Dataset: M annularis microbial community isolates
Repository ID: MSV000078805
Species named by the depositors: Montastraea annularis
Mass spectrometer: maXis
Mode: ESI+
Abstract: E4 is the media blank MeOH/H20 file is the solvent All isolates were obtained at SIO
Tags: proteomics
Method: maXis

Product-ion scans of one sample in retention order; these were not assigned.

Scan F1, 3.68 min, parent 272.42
107.74 / 38, 122.05 / 34, 135.52 / 32, 167.79 / 37, 174.99 / 31, 176.51 / 40, 198.94 / 30, 201.52 / 34, 205.42 / 34, 208.83 / 31, 210.88 / 31, 214.92 / 35, 219.44 / 34, 228.94 / 32, 233.14 / 33, 234.95 / 100, 240.94 / 51, 241.06 / 34, 241.92 / 33, 244.93 / 31, 245.25 / 37, 247.44 / 32, 251.91 / 37, 252.97 / 47, 257.96 / 56, 261.41 / 35, 265.04 / 38, 270.91 / 40

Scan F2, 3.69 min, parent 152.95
107.06 / 66, 110.01 / 45, 111.97 / 43, 112.02 / 49, 113.93 / 24, 113.98 / 49, 116.93 / 63, 126.47 / 23, 134.94 / 100, 134.96 / 56, 142.99 / 52, 152.95 / 91

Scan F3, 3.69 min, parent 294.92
104.05 / 28, 110.97 / 19, 140.92 / 21, 151.15 / 26, 158.92 / 24, 172.72 / 24, 214.92 / 43, 216.94 / 22, 221.12 / 19, 223.01 / 30, 228.03 / 18, 239.96 / 38, 240.90 / 34, 241.00 / 17, 241.89 / 17, 242.91 / 24, 243.94 / 32, 250.93 / 100, 252.96 / 30, 260.91 / 42, 267.93 / 25, 269.92 / 56, 270.91 / 21, 274.41 / 26, 274.90 / 23, 277.13 / 21, 292.91 / 29, 294.93 / 26

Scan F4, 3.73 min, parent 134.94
98.49 / 38, 105.07 / 80, 115.97 / 73, 116.93 / 53, 117.82 / 36, 120.08 / 100, 125.98 / 61, 134.94 / 91, 134.98 / 78

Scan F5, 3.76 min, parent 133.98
106.00 / 30, 110.57 / 32, 113.96 / 22, 116.93 / 31, 116.97 / 49, 121.97 / 30, 124.98 / 41, 125.97 / 35, 126.47 / 32, 131.98 / 40, 133.98 / 100

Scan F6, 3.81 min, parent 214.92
124.14 / 39, 125.99 / 30, 126.08 / 61, 134.98 / 45, 144.19 / 33, 156.97 / 42, 163.97 / 43, 170.08 / 30, 170.93 / 45, 171.07 / 50, 173.47 / 45, 174.97 / 34, 174.99 / 46, 182.94 / 40, 183.94 / 34, 184.95 / 100, 186.92 / 42, 191.94 / 46, 192.97 / 48, 193.95 / 48, 196.30 / 32, 196.94 / 36, 197.47 / 48, 198.00 / 34, 198.98 / 32, 200.95 / 39, 209.96 / 35, 213.14 / 31

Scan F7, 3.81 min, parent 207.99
100.56 / 39, 123.12 / 37, 125.99 / 50, 138.96 / 79, 142.99 / 52, 144.00 / 31, 146.82 / 48, 148.44 / 61, 150.29 / 37, 151.41 / 43, 156.97 / 50, 156.99 / 36, 166.97 / 91, 167.02 / 31, 167.96 / 32, 168.02 / 43, 168.92 / 61, 174.99 / 86, 178.45 / 55, 182.98 / 35, 184.97 / 100, 189.03 / 36, 190.41 / 51, 194.46 / 50, 194.95 / 48, 196.93 / 32, 200.90 / 32, 204.95 / 46

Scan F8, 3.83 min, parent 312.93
105.07 / 18, 181.95 / 16, 211.88 / 16, 217.63 / 17, 225.95 / 19, 230.89 / 16, 238.89 / 16, 243.40 / 17, 252.87 / 16, 258.90 / 20, 260.91 / 15, 263.40 / 19, 276.91 / 73, 277.91 / 17, 277.94 / 20, 283.44 / 20, 288.89 / 20, 290.89 / 19, 291.93 / 16, 292.43 / 19, 292.90 / 16, 294.91 / 100, 295.92 / 17, 296.92 / 25, 299.91 / 18, 311.25 / 18, 312.93 / 54, 313.21 / 18

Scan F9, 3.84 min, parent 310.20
152.96 / 22, 162.88 / 26, 195.93 / 27, 202.95 / 20, 208.02 / 21, 235.40 / 22, 240.93 / 34, 242.91 / 24, 248.94 / 20, 250.93 / 22, 251.50 / 22, 254.87 / 21, 258.90 / 29, 262.43 / 22, 267.92 / 23, 268.92 / 20, 276.91 / 73, 276.94 / 32, 286.93 / 21, 288.93 / 24, 289.40 / 23, 290.90 / 29, 293.21 / 27, 293.90 / 21, 294.92 / 100, 295.92 / 22, 296.70 / 21, 310.20 / 96

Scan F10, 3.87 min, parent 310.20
133.03 / 40, 154.13 / 46, 204.91 / 35, 224.90 / 38, 230.05 / 50, 231.93 / 35, 240.93 / 38, 251.17 / 42, 251.89 / 38, 252.01 / 52, 253.90 / 38, 258.89 / 67, 259.89 / 40, 261.41 / 43, 265.20 / 38, 268.92 / 66, 269.94 / 54, 271.41 / 42, 272.89 / 40, 276.59 / 47, 276.91 / 96, 279.89 / 43, 281.43 / 46, 282.89 / 39, 294.91 / 100, 294.98 / 45, 302.40 / 37, 310.23 / 37

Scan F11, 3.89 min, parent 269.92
103.07 / 45, 110.97 / 43, 158.44 / 52, 169.05 / 55, 184.91 / 36, 185.46 / 47, 190.94 / 33, 193.95 / 40, 194.91 / 42, 198.99 / 48, 203.03 / 43, 216.94 / 52, 217.76 / 47, 217.93 / 37, 219.92 / 60, 220.52 / 37, 226.98 / 56, 227.86 / 38, 229.23 / 36, 230.94 / 37, 232.95 / 45, 234.95 / 40, 241.93 / 45, 257.94 / 46, 260.92 / 100, 264.92 / 40, 266.91 / 44, 269.92 / 56

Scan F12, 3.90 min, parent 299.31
109.10 / 20, 138.49 / 23, 153.93 / 22, 158.93 / 23, 211.20 / 20, 214.92 / 18, 216.04 / 29, 217.07 / 20, 233.10 / 22, 239.23 / 23, 248.94 / 36, 250.95 / 20, 253.87 / 20, 255.09 / 20, 258.93 / 26, 260.91 / 21, 261.04 / 19, 261.39 / 20, 261.41 / 19, 262.42 / 19, 266.93 / 23, 268.26 / 25, 268.90 / 21, 269.27 / 19, 272.89 / 26, 273.93 / 18, 278.91 / 21, 299.31 / 100

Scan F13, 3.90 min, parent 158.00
97.96 / 28, 100.45 / 27, 106.96 / 40, 106.99 / 92, 110.01 / 39, 116.59 / 26, 116.82 / 17, 116.97 / 87, 125.00 / 26, 125.98 / 40, 126.01 / 31, 130.53 / 41, 130.59 / 18, 133.98 / 100, 134.08 / 14, 134.49 / 39, 134.56 / 12, 134.95 / 45, 134.99 / 48, 135.48 / 43, 138.86 / 36, 140.96 / 44, 142.98 / 66, 143.49 / 51, 143.99 / 51, 152.95 / 24, 155.98 / 49, 158.08 / 41

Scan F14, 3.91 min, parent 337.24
140.96 / 34, 229.95 / 33, 239.94 / 38, 245.86 / 36, 249.63 / 28, 258.90 / 73, 271.14 / 30, 272.88 / 36, 276.22 / 38, 278.91 / 30, 284.89 / 31, 289.40 / 40, 291.86 / 28, 294.85 / 28, 294.92 / 44, 295.92 / 32, 296.92 / 29, 297.91 / 52, 299.92 / 41, 300.90 / 33, 310.91 / 41, 312.93 / 59, 313.93 / 30, 320.89 / 44, 321.89 / 41, 328.96 / 38, 331.22 / 30, 337.24 / 100

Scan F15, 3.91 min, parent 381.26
96.72 / 35, 172.08 / 40, 262.91 / 41, 268.89 / 32, 268.93 / 29, 280.89 / 41, 290.91 / 47, 291.91 / 30, 292.90 / 36, 293.18 / 31, 300.88 / 38, 300.91 / 36, 302.89 / 38, 318.90 / 40, 320.55 / 54, 328.88 / 35, 329.39 / 28, 332.90 / 44, 335.54 / 42, 338.20 / 32, 338.88 / 28, 339.10 / 34, 339.56 / 38, 344.89 / 32, 355.89 / 29, 358.90 / 32, 368.88 / 38, 381.26 / 100

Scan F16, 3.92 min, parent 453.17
209.03 / 4, 255.10 / 4, 257.58 / 4, 292.41 / 4, 307.19 / 5, 311.25 / 8, 312.27 / 4, 318.65 / 5, 341.24 / 7, 348.37 / 4, 352.90 / 4, 357.87 / 5, 359.87 / 6, 371.17 / 4, 385.88 / 5, 387.16 / 4, 390.19 / 5, 396.86 / 5, 396.95 / 4, 402.76 / 4, 405.85 / 5, 414.16 / 4, 414.86 / 4, 432.87 / 5, 433.86 / 5, 449.08 / 4, 453.17 / 100, 453.25 / 4

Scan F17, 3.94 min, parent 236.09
137.67 / 56, 147.03 / 61, 151.14 / 51, 154.09 / 64, 156.04 / 56, 157.92 / 53, 163.05 / 56, 164.59 / 52, 169.05 / 66, 169.55 / 100, 178.05 / 57, 184.95 / 54, 186.94 / 67, 192.01 / 56, 197.06 / 62, 197.93 / 67, 198.98 / 63, 200.26 / 58, 205.46 / 55, 205.94 / 56, 208.91 / 51, 212.45 / 100, 212.97 / 71, 215.94 / 56, 216.94 / 91, 217.97 / 51, 227.09 / 76, 233.06 / 51

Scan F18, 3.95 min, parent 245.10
101.86 / 35, 124.99 / 33, 130.99 / 34, 135.08 / 29, 136.93 / 34, 149.09 / 33, 154.06 / 31, 160.04 / 70, 169.55 / 37, 178.06 / 59, 178.08 / 29, 180.13 / 44, 181.07 / 38, 190.92 / 33, 198.14 / 37, 201.01 / 31, 203.95 / 29, 205.06 / 33, 206.93 / 32, 213.42 / 46, 214.07 / 37, 215.09 / 37, 217.90 / 35, 221.78 / 41, 227.08 / 52, 236.09 / 100, 240.43 / 36, 245.09 / 63

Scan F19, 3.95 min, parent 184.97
97.97 / 34, 101.95 / 49, 104.96 / 34, 115.97 / 42, 124.98 / 71, 133.98 / 90, 134.48 / 33, 136.95 / 36, 139.96 / 28, 141.96 / 76, 142.95 / 29, 142.96 / 30, 142.99 / 31, 143.48 / 31, 144.00 / 100, 146.96 / 32, 154.96 / 34, 155.60 / 38, 156.97 / 30, 159.97 / 30, 162.01 / 80, 164.96 / 34, 166.97 / 29, 168.49 / 34, 170.97 / 36, 172.97 / 29, 174.99 / 30, 184.97 / 42

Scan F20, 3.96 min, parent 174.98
116.98 / 29, 120.94 / 22, 122.79 / 24, 132.90 / 21, 133.94 / 24, 134.94 / 30, 135.00 / 29, 138.93 / 26, 138.95 / 17, 139.08 / 26, 140.52 / 17, 142.98 / 29, 144.00 / 20, 144.59 / 24, 147.09 / 27, 148.02 / 21, 151.99 / 22, 154.54 / 29, 156.00 / 17, 156.96 / 93, 157.97 / 18, 158.00 / 22, 162.56 / 22, 170.97 / 26, 173.08 / 23, 173.45 / 29, 174.97 / 100, 175.12 / 29

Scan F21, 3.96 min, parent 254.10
102.13 / 12, 131.29 / 11, 134.01 / 12, 138.97 / 11, 160.04 / 11, 164.46 / 11, 169.06 / 11, 176.90 / 12, 177.03 / 11, 185.97 / 15, 186.01 / 11, 198.57 / 11, 198.93 / 23, 203.93 / 11, 204.02 / 11, 216.94 / 34, 220.43 / 12, 222.43 / 11, 226.95 / 11, 230.94 / 22, 234.95 / 100, 235.95 / 15, 239.94 / 21, 246.43 / 12, 248.95 / 13, 249.44 / 11, 251.11 / 12, 252.18 / 11

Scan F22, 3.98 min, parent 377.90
133.07 / 60, 225.38 / 66, 236.03 / 66, 236.95 / 48, 242.90 / 57, 258.80 / 60, 274.36 / 48, 275.86 / 60, 291.91 / 59, 292.83 / 56, 295.19 / 49, 308.90 / 48, 314.95 / 57, 316.89 / 59, 317.18 / 66, 320.53 / 60, 321.89 / 100, 323.91 / 52, 324.87 / 56, 329.39 / 54, 329.90 / 53, 330.88 / 64, 336.89 / 51, 337.87 / 71, 346.05 / 48, 351.46 / 82, 369.55 / 50, 377.90 / 56

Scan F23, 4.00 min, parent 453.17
135.11 / 35, 219.19 / 37, 276.94 / 46, 293.42 / 49, 300.83 / 43, 312.28 / 34, 330.88 / 39, 336.90 / 45, 346.84 / 34, 351.36 / 46, 366.83 / 40, 372.87 / 39, 376.88 / 37, 379.67 / 41, 388.35 / 51, 391.87 / 36, 392.81 / 39, 396.85 / 36, 398.86 / 57, 414.85 / 100, 415.52 / 44, 415.87 / 36, 419.35 / 34, 421.42 / 41, 432.87 / 73, 450.74 / 39, 452.88 / 39, 453.17 / 58

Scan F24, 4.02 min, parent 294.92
134.94 / 37, 140.92 / 36, 158.94 / 50, 162.14 / 36, 169.76 / 42, 176.94 / 38, 194.95 / 36, 204.50 / 61, 205.92 / 37, 207.91 / 41, 214.92 / 100, 225.39 / 50, 243.40 / 42, 251.60 / 38, 251.91 / 37, 252.91 / 35, 256.91 / 38, 266.97 / 43, 268.94 / 36, 269.92 / 47, 272.07 / 40, 274.88 / 36, 276.97 / 39, 278.43 / 48, 279.23 / 38, 284.99 / 43, 293.15 / 39, 294.92 / 36

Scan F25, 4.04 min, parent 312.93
178.44 / 21, 211.43 / 20, 224.90 / 23, 232.95 / 22, 241.95 / 26, 247.90 / 24, 251.88 / 23, 252.41 / 21, 255.10 / 24, 260.91 / 38, 276.91 / 43, 278.84 / 28, 285.40 / 20, 285.49 / 25, 288.92 / 21, 289.89 / 21, 290.67 / 21, 291.39 / 36, 294.92 / 100, 295.91 / 27, 296.91 / 55, 298.90 / 26, 300.40 / 20, 307.16 / 22, 308.90 / 28, 309.90 / 25, 310.36 / 21, 312.93 / 35

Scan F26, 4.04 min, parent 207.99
108.05 / 24, 120.95 / 22, 122.97 / 19, 125.99 / 36, 138.97 / 24, 138.99 / 25, 152.95 / 17, 156.97 / 18, 157.95 / 28, 162.05 / 35, 166.96 / 43, 167.47 / 24, 168.93 / 23, 175.11 / 19, 175.89 / 21, 175.96 / 26, 178.46 / 23, 179.10 / 29, 183.97 / 35, 184.97 / 100, 186.63 / 19, 191.94 / 18, 193.00 / 21, 194.91 / 17, 194.96 / 18, 195.91 / 24, 197.63 / 26, 197.82 / 23

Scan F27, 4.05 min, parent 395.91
194.91 / 70, 259.93 / 28, 277.10 / 35, 293.40 / 31, 299.90 / 35, 320.88 / 32, 322.39 / 39, 327.88 / 42, 336.88 / 32, 337.89 / 32, 344.86 / 30, 350.89 / 36, 354.88 / 49, 356.19 / 39, 357.87 / 39, 359.88 / 31, 368.89 / 31, 372.01 / 29, 372.90 / 42, 374.89 / 33, 376.35 / 38, 377.90 / 100, 378.85 / 33, 379.89 / 35, 380.88 / 31, 380.91 / 36, 394.35 / 28, 395.91 / 50

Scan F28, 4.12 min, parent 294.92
158.93 / 35, 167.14 / 31, 170.97 / 43, 187.91 / 42, 195.10 / 41, 199.39 / 36, 215.89 / 37, 224.44 / 36, 225.90 / 44, 232.93 / 40, 233.88 / 41, 242.92 / 35, 250.94 / 66, 251.91 / 44, 252.40 / 33, 252.43 / 31, 256.98 / 35, 257.26 / 35, 257.97 / 37, 260.91 / 100, 268.92 / 51, 269.92 / 39, 271.92 / 38, 274.89 / 34, 274.92 / 42, 275.97 / 39, 277.89 / 31, 293.18 / 41

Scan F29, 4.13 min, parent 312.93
117.04 / 26, 174.89 / 24, 195.23 / 26, 214.92 / 26, 215.88 / 26, 222.31 / 26, 235.87 / 26, 236.40 / 29, 248.90 / 26, 250.86 / 25, 266.93 / 27, 269.92 / 28, 270.03 / 28, 273.58 / 27, 276.91 / 100, 277.91 / 46, 285.41 / 25, 288.93 / 27, 290.90 / 71, 291.40 / 25, 292.68 / 29, 293.41 / 25, 294.92 / 84, 296.92 / 26, 299.90 / 41, 300.90 / 28, 312.93 / 70, 313.25 / 25

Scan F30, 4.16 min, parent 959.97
439.94 / 50, 618.78 / 27, 621.43 / 5, 711.70 / 49, 738.69 / 41, 770.20 / 28, 770.92 / 47, 771.68 / 39, 777.89 / 46, 793.63 / 24, 809.59 / 26, 824.65 / 13, 827.77 / 37, 830.60 / 41, 836.65 / 54, 840.10 / 41, 862.94 / 34, 865.65 / 20, 870.05 / 34, 872.92 / 38, 885.67 / 21, 894.63 / 29, 904.63 / 17, 914.58 / 28, 944.51 / 16, 945.65 / 39, 959.96 / 100, 960.05 / 23

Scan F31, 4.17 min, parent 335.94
102.66 / 29, 145.01 / 27, 171.56 / 24, 173.03 / 28, 242.90 / 30, 243.86 / 28, 259.98 / 28, 264.83 / 29, 272.86 / 26, 276.91 / 100, 278.94 / 25, 282.40 / 29, 283.44 / 27, 291.40 / 27, 294.92 / 28, 296.77 / 31, 296.91 / 35, 298.40 / 30, 298.90 / 29, 299.92 / 25, 308.97 / 29, 311.85 / 25, 316.13 / 25, 317.93 / 70, 319.94 / 25, 329.89 / 30, 331.90 / 26, 335.95 / 26

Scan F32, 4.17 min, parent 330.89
140.49 / 67, 214.91 / 79, 251.92 / 64, 252.68 / 87, 260.91 / 71, 260.94 / 67, 263.89 / 79, 273.13 / 82, 274.40 / 84, 280.93 / 62, 288.90 / 67, 289.60 / 75, 290.90 / 84, 295.09 / 82, 296.92 / 85, 299.91 / 100, 302.14 / 74, 305.24 / 64, 306.87 / 66, 307.88 / 84, 308.90 / 92, 309.89 / 66, 310.01 / 82, 310.43 / 67, 311.91 / 66, 312.94 / 90, 314.93 / 74, 324.83 / 66

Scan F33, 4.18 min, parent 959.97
171.73 / 26, 494.41 / 38, 566.15 / 24, 594.80 / 13, 655.07 / 17, 724.88 / 19, 740.99 / 53, 763.72 / 32, 771.10 / 33, 808.60 / 29, 817.67 / 28, 819.71 / 32, 825.06 / 31, 841.68 / 45, 854.69 / 26, 856.70 / 25, 869.92 / 14, 875.27 / 19, 875.59 / 19, 882.12 / 25, 891.51 / 27, 895.27 / 16, 916.63 / 30, 921.58 / 26, 923.03 / 20, 959.68 / 21, 959.97 / 100, 960.06 / 29

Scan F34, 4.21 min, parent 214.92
107.11 / 37, 112.93 / 29, 125.98 / 28, 134.94 / 34, 140.99 / 30, 141.95 / 35, 158.93 / 69, 164.47 / 31, 167.02 / 33, 172.97 / 32, 174.94 / 40, 175.94 / 35, 176.97 / 33, 180.10 / 45, 182.94 / 41, 183.44 / 28, 185.94 / 29, 189.94 / 36, 191.94 / 57, 192.44 / 35, 192.89 / 27, 192.97 / 27, 193.94 / 37, 194.95 / 31, 200.93 / 37, 200.95 / 100, 202.94 / 46, 215.13 / 39

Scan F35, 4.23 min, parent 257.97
128.94 / 23, 139.00 / 24, 156.04 / 27, 158.93 / 25, 161.47 / 23, 168.92 / 31, 194.44 / 27, 195.04 / 32, 198.92 / 39, 210.95 / 24, 214.91 / 24, 216.93 / 37, 218.89 / 25, 224.94 / 24, 231.93 / 30, 232.93 / 26, 232.95 / 24, 234.14 / 31, 234.95 / 62, 235.95 / 24, 241.95 / 25, 243.94 / 30, 248.94 / 35, 252.95 / 100, 254.94 / 24, 257.88 / 28, 257.96 / 31, 257.98 / 45

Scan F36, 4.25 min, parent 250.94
144.11 / 10, 149.67 / 11, 154.96 / 15, 155.93 / 11, 165.43 / 13, 182.94 / 16, 184.97 / 10, 185.17 / 10, 191.06 / 11, 191.95 / 14, 192.94 / 10, 194.94 / 11, 198.93 / 39, 200.95 / 11, 203.45 / 10, 208.93 / 10, 210.94 / 10, 212.92 / 11, 214.92 / 10, 216.94 / 43, 218.95 / 11, 220.93 / 13, 232.93 / 29, 234.80 / 13, 234.95 / 100, 235.95 / 14, 238.92 / 11, 240.41 / 10

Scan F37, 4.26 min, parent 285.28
162.01 / 44, 162.04 / 40, 171.03 / 39, 196.94 / 43, 206.88 / 97, 216.89 / 56, 224.90 / 44, 226.93 / 53, 230.92 / 51, 233.90 / 41, 234.96 / 43, 235.91 / 61, 237.90 / 50, 238.44 / 55, 244.94 / 100, 244.97 / 43, 252.92 / 51, 258.81 / 49, 260.91 / 50, 261.42 / 48, 261.92 / 97, 262.91 / 53, 262.95 / 49, 265.14 / 47, 267.96 / 52, 268.93 / 49, 269.43 / 44, 282.92 / 51

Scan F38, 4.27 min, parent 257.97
140.91 / 20, 150.07 / 13, 150.95 / 17, 155.98 / 17, 157.09 / 14, 172.98 / 18, 186.92 / 15, 200.01 / 13, 200.99 / 17, 203.44 / 19, 204.93 / 14, 214.92 / 24, 216.93 / 32, 221.08 / 18, 224.44 / 14, 232.94 / 14, 234.15 / 16, 234.95 / 100, 235.93 / 15, 237.14 / 15, 239.95 / 20, 243.45 / 13, 243.94 / 23, 244.94 / 13, 248.95 / 16, 252.96 / 15, 254.95 / 38, 257.96 / 27

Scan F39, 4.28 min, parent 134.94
115.97 / 48, 116.93 / 57, 117.65 / 15, 124.98 / 74, 134.94 / 100, 134.96 / 50

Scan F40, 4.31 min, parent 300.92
99.50 / 72, 121.62 / 67, 170.93 / 100, 179.90 / 90, 194.92 / 62, 212.92 / 59, 222.89 / 78, 230.91 / 64, 230.93 / 76, 231.92 / 64, 232.90 / 60, 234.89 / 90, 248.48 / 88, 252.93 / 98, 256.94 / 98, 258.93 / 67, 264.44 / 74, 275.18 / 64, 275.58 / 91, 276.94 / 66, 277.98 / 64, 281.88 / 98, 284.93 / 66, 285.29 / 76, 288.42 / 72, 299.22 / 66, 301.16 / 71, 301.32 / 66

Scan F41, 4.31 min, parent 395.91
243.87 / 41, 258.93 / 40, 262.47 / 41, 281.90 / 40, 290.89 / 44, 295.89 / 49, 296.88 / 41, 302.92 / 65, 308.20 / 43, 321.39 / 41, 328.08 / 42, 329.88 / 72, 334.90 / 41, 337.38 / 40, 337.88 / 41, 346.16 / 46, 346.87 / 49, 347.89 / 41, 349.85 / 52, 360.37 / 42, 360.87 / 41, 366.97 / 54, 377.90 / 100, 378.87 / 42, 379.90 / 39, 386.90 / 40, 391.16 / 39, 395.94 / 41

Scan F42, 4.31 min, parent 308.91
109.19 / 31, 206.91 / 55, 209.82 / 34, 216.94 / 42, 222.88 / 47, 225.45 / 41, 226.99 / 56, 240.93 / 35, 249.91 / 52, 255.09 / 54, 258.93 / 33, 268.91 / 42, 269.91 / 34, 274.92 / 100, 275.12 / 51, 275.99 / 39, 277.04 / 33, 277.09 / 42, 278.74 / 56, 283.00 / 41, 285.40 / 65, 286.66 / 34, 286.94 / 50, 291.40 / 54, 299.90 / 53, 303.01 / 38, 307.41 / 51, 309.14 / 80

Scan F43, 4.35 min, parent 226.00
101.95 / 14, 104.96 / 15, 144.01 / 16, 146.92 / 19, 149.42 / 16, 155.97 / 16, 156.94 / 15, 156.97 / 31, 161.97 / 17, 162.99 / 16, 166.95 / 45, 174.99 / 29, 175.48 / 15, 180.48 / 19, 182.90 / 21, 182.94 / 19, 184.97 / 100, 185.97 / 16, 189.93 / 17, 194.89 / 18, 198.97 / 17, 200.97 / 17, 201.95 / 15, 202.98 / 15, 205.46 / 15, 207.99 / 44, 209.95 / 17, 226.00 / 27

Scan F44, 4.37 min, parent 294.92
140.92 / 34, 155.01 / 34, 158.57 / 34, 158.92 / 40, 164.98 / 34, 193.95 / 37, 206.89 / 34, 213.42 / 34, 214.92 / 100, 216.38 / 45, 216.89 / 47, 225.39 / 40, 231.42 / 34, 234.95 / 46, 249.90 / 50, 252.39 / 43, 261.91 / 33, 262.92 / 40, 265.91 / 38, 270.92 / 32, 272.93 / 41, 274.60 / 33, 276.91 / 36, 279.91 / 38, 280.90 / 40, 292.92 / 36, 294.93 / 50, 294.99 / 33

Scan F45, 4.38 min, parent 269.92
131.08 / 40, 132.04 / 48, 155.00 / 30, 158.92 / 38, 160.05 / 45, 180.07 / 52, 180.95 / 36, 186.92 / 46, 204.93 / 54, 210.94 / 53, 216.93 / 34, 224.45 / 48, 227.09 / 36, 229.96 / 42, 230.89 / 62, 234.96 / 49, 235.43 / 50, 238.92 / 55, 239.93 / 67, 239.99 / 30, 242.93 / 100, 248.93 / 38, 250.98 / 40, 251.43 / 58, 260.92 / 55, 261.42 / 47, 267.93 / 46, 269.93 / 61

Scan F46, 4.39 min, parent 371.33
116.07 / 23, 198.97 / 24, 231.62 / 30, 232.90 / 22, 254.63 / 22, 262.66 / 22, 275.11 / 26, 295.39 / 29, 296.88 / 21, 300.89 / 29, 307.50 / 31, 312.86 / 32, 318.86 / 38, 322.40 / 26, 323.87 / 23, 326.86 / 26, 331.19 / 24, 331.37 / 30, 332.86 / 24, 332.95 / 22, 337.36 / 21, 348.87 / 32, 350.86 / 21, 352.19 / 23, 354.89 / 100, 355.89 / 20, 356.90 / 26, 371.33 / 57

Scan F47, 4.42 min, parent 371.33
98.99 / 40, 115.09 / 36, 201.13 / 38, 225.09 / 40, 225.19 / 35, 239.49 / 38, 249.36 / 42, 261.89 / 47, 276.77 / 42, 286.89 / 55, 300.04 / 46, 304.89 / 41, 305.90 / 42, 309.37 / 41, 313.91 / 46, 320.94 / 41, 321.38 / 40, 328.39 / 93, 329.88 / 60, 336.89 / 35, 339.39 / 46, 342.19 / 37, 353.57 / 37, 354.89 / 100, 355.88 / 40, 356.87 / 40, 357.87 / 39, 371.33 / 47

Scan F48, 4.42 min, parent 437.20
232.93 / 33, 263.92 / 31, 306.88 / 39, 316.37 / 26, 321.84 / 32, 322.38 / 26, 342.85 / 28, 350.04 / 27, 352.85 / 26, 356.25 / 29, 359.79 / 34, 368.90 / 29, 371.13 / 35, 378.86 / 28, 388.84 / 33, 396.20 / 31, 396.88 / 45, 397.89 / 26, 401.37 / 37, 406.83 / 34, 410.36 / 32, 414.30 / 28, 414.89 / 28, 416.85 / 28, 421.40 / 28, 423.77 / 36, 432.90 / 37, 437.19 / 100

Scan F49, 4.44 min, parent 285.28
132.96 / 37, 165.12 / 33, 169.17 / 43, 185.08 / 41, 194.08 / 35, 198.93 / 34, 206.88 / 41, 220.94 / 47, 224.89 / 45, 225.91 / 53, 229.59 / 36, 234.95 / 35, 236.93 / 46, 237.41 / 39, 238.90 / 37, 242.90 / 36, 244.94 / 100, 252.92 / 38, 254.43 / 34, 256.56 / 40, 262.94 / 91, 263.42 / 45, 269.16 / 40, 270.41 / 47, 270.93 / 40, 271.91 / 38, 274.17 / 40, 285.27 / 35

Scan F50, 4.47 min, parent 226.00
94.82 / 19, 113.91 / 19, 121.46 / 23, 135.12 / 23, 138.96 / 22, 143.96 / 17, 144.00 / 18, 147.32 / 17, 155.95 / 18, 156.98 / 23, 164.93 / 19, 166.96 / 100, 173.97 / 29, 182.98 / 21, 184.97 / 79, 185.97 / 19, 190.94 / 22, 195.46 / 19, 196.93 / 18, 200.94 / 19, 201.46 / 21, 202.95 / 41, 205.11 / 20, 208.03 / 19, 208.98 / 19, 210.96 / 24, 214.48 / 34, 223.48 / 22

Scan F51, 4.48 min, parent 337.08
191.92 / 37, 206.91 / 28, 236.88 / 28, 253.91 / 38, 258.89 / 46, 262.44 / 34, 276.91 / 67, 278.91 / 43, 282.40 / 33, 282.91 / 25, 289.95 / 26, 292.91 / 27, 294.92 / 100, 295.30 / 29, 296.92 / 35, 297.92 / 32, 299.17 / 31, 306.90 / 29, 312.93 / 53, 314.92 / 43, 317.93 / 43, 318.44 / 31, 318.91 / 29, 319.42 / 27, 326.93 / 31, 335.21 / 28, 337.07 / 27, 337.17 / 35
